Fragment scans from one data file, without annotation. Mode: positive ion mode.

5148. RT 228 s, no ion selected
597.5000 = 100

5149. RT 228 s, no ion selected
577.5000 = 100

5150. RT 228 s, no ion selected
575.5000 = 100

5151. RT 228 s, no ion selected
346.3000 = 100

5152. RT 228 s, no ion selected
184.1000 = 100

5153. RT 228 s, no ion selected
184.1000 = 100

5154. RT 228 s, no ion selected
551.5000 = 100

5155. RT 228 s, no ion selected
549.5000 = 100

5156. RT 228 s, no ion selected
184.1000 = 100

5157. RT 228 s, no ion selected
184.1000 = 100

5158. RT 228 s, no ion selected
184.1000 = 100

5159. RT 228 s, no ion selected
184.1000 = 100

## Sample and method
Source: Mus musculus
Instrument: Agilent 6460 QQQ
Run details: metabolite timing: added before incubation; extract: no heat step; material: liver metabolite extract with MED1 condensates; treatment: MED1 low-complexity domain with 150 nM RNA; fraction: aqueous; method: standard dilution 1 in 20
Project: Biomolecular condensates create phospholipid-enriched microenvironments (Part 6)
